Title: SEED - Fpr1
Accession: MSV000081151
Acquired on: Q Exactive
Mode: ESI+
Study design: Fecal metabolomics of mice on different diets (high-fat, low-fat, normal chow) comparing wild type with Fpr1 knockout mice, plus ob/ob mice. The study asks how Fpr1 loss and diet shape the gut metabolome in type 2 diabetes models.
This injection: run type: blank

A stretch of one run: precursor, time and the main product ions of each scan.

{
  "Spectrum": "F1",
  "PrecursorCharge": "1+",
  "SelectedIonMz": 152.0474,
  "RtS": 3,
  "productMz": [58.0656,59.0734,70.9421,84.9377,84.9598,88.9526,92.9005,100.0243,102.9481,105.0032,107.9599,108.9612,111.9684,123.9647,125.9637,128.0194,129.9789,152.0473],
  "intensity": [16,27,15,4,7,6,5,6,6,5,26,5,30,7,6,14,16,100]
}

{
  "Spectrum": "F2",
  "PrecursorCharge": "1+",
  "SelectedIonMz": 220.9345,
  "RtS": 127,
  "productMz": [56.9179,84.9598,90.9767,111.9689,139.9638,153.9791,161.0592,174.9852,198.0016,198.0182],
  "intensity": [5,8,100,10,7,6,8,25,11,87]
}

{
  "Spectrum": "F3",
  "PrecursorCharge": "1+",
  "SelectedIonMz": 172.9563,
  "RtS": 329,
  "productMz": [87.0441,90.9033,99.0033,122.0192,130.9661,131.9298,132.0036,148.9772,149.9404,150.0142],
  "intensity": [21,17,11,62,7,18,21,21,46,100]
}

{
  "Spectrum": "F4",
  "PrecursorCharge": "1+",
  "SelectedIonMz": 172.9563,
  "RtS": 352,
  "productMz": [87.0441,90.9032,99.0031,122.0192,125.9610,130.9665,131.9298,132.0036,148.9772,149.9404,150.0142,150.9752],
  "intensity": [28,23,9,61,7,10,23,19,24,64,100,4]
}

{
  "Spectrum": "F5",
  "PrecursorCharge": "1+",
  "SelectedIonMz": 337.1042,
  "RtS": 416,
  "productMz": [89.0596,151.0963,224.0267,337.1044],
  "intensity": [59,47,6,100]
}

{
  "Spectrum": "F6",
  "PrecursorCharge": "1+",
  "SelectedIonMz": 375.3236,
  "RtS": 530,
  "productMz": [60.9660,80.9481,90.9766,110.0867,161.7953,245.0569,305.2869,375.3243],
  "intensity": [5,17,43,4,4,5,5,100]
}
